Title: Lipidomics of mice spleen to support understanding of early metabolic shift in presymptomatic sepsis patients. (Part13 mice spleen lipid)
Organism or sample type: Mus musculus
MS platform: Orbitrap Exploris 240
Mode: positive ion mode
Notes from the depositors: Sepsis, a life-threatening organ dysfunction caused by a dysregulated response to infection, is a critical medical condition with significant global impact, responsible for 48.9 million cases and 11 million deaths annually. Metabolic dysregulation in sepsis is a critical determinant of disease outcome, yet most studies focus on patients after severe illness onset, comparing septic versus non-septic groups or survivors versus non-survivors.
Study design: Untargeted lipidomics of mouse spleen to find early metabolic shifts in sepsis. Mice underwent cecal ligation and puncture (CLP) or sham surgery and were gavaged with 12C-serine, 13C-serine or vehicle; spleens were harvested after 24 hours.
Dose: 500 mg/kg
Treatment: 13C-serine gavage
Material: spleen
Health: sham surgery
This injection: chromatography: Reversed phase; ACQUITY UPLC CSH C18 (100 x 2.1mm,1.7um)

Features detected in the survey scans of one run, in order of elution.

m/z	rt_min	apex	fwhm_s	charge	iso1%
915.197	4.85	1.7e5	3	-	-
667.177	4.85	1.6e5	9	-	-
553.197	4.86	1.1e6	5	-	-
838.559	4.86	9.5e5	5	1	52
554.196	4.86	6.8e5	5	1	35
628.195	4.86	2.6e5	50	-	-
344.228	4.86	1.8e5	76	-	-
376.313	4.87	1.6e6	4	2	46
588.454	4.88	2.2e5	3	-	-
614.470	4.92	2.1e5	5	-	-
790.211	4.94	2.0e6	6	1	75
745.154	4.94	1.0e6	5	1	76
783.110	4.94	8.7e5	5	1	67
804.226	4.94	4.4e5	4	1	73
818.241	4.94	2.5e5	5	-	-
705.213	4.94	2.3e5	14	-	-
820.238	4.94	1.8e5	7	-	-
430.653	4.95	3.9e5	7	-	-
864.574	4.95	3.9e5	5	1	40
819.242	4.95	2.1e5	5	-	-
484.384	4.95	1.8e5	75	-	-
431.322	4.95	1.7e5	5	-	-
836.199	4.96	1.4e6	5	1	82
752.546	4.96	8.7e5	5	1	50
696.483	4.96	6.7e5	5	1	59
645.476	4.97	8.8e5	6	2	75
865.232	4.97	1.8e5	13	1	87
430.988	4.98	3.0e5	6	-	-
519.139	5.00	9.6e5	5	1	50
503.108	5.00	5.0e5	5	1	48
624.255	5.01	2.1e5	5	1	63
878.570	5.03	2.9e5	5	1	64
818.239	5.06	1.8e5	5	-	-
804.554	5.08	4.9e5	8	1	46
566.213	5.10	3.8e5	5	1	47
972.164	5.10	2.6e5	8	1	94
822.147	5.10	2.3e5	5	1	64
675.544	5.10	2.0e5	7	1	49
469.365	5.11	2.6e5	5	-	-
448.391	5.11	1.9e5	5	-	-
470.369	5.11	1.7e5	9	-	-
840.575	5.12	6.0e5	6	1	53
429.373	5.12	4.9e5	5	1	40
814.559	5.15	8.3e5	5	1	47
797.533	5.15	2.2e5	5	1	47
595.137	5.15	1.8e5	5	1	53
600.368	5.15	1.8e5	12	1	45
535.170	5.16	5.5e5	5	1	51
552.197	5.16	3.2e5	6	1	47
684.454	5.16	2.2e5	5	1	48
778.538	5.17	2.8e5	5	1	44
599.365	5.18	3.6e5	13	-	-
672.454	5.19	7.0e5	14	1	50
788.543	5.19	1.9e5	6	1	45
926.249	5.20	4.0e5	5	1	85
577.381	5.22	1.9e5	6	1	48
650.470	5.23	3.9e5	7	1	45
678.507	5.23	2.6e5	8	1	42
714.215	5.26	2.3e5	5	1	67
669.155	5.27	9.4e5	5	1	61
645.476	5.27	2.6e5	5	2	77
707.112	5.27	2.0e5	3	1	58
780.553	5.28	5.5e5	6	1	64
745.154	5.29	3.7e5	5	1	73
783.110	5.30	1.9e6	5	1	73
767.135	5.30	1.5e6	5	1	70
788.196	5.30	2.3e5	4	1	57
673.168	5.30	2.2e5	7	-	-
674.165	5.30	2.0e5	6	1	39
818.242	5.31	1.0e6	5	1	83
763.545	5.31	2.3e5	5	1	44
776.195	5.31	2.0e5	5	-	-
701.559	5.32	1.3e6	7	1	42
445.120	5.32	9.3e5	10	1	40
790.559	5.33	2.1e6	7	1	45
462.147	5.33	1.6e6	7	1	39
612.200	5.33	1.4e6	7	1	51
773.532	5.33	8.0e5	7	1	54
795.514	5.34	3.7e5	6	1	46
337.274	5.34	2.3e5	5	1	22
339.289	5.34	2.2e5	7	1	29
811.480	5.34	2.1e5	7	1	40
755.521	5.35	2.4e5	5	1	45
808.512	5.36	9.6e5	7	1	62
804.553	5.38	9.3e5	10	1	53
426.431	5.39	4.7e5	7	1	35
553.895	5.39	2.2e5	9	-	-
926.250	5.40	2.9e5	6	1	83
752.538	5.40	1.7e5	3	1	69
299.062	5.41	2.7e5	7	-	-
765.635	5.41	2.4e5	5	1	66
424.363	5.41	1.7e5	74	1	44
614.484	5.41	1.7e5	26	-	-
690.521	5.41	1.6e5	4	-	-
914.682	5.41	1.6e5	6	-	-
912.197	5.42	1.9e6	6	1	80
712.293	5.42	7.2e5	5	1	53
697.253	5.42	3.1e5	5	-	-
954.243	5.42	2.9e5	5	1	81
577.127	5.42	2.2e5	6	-	-
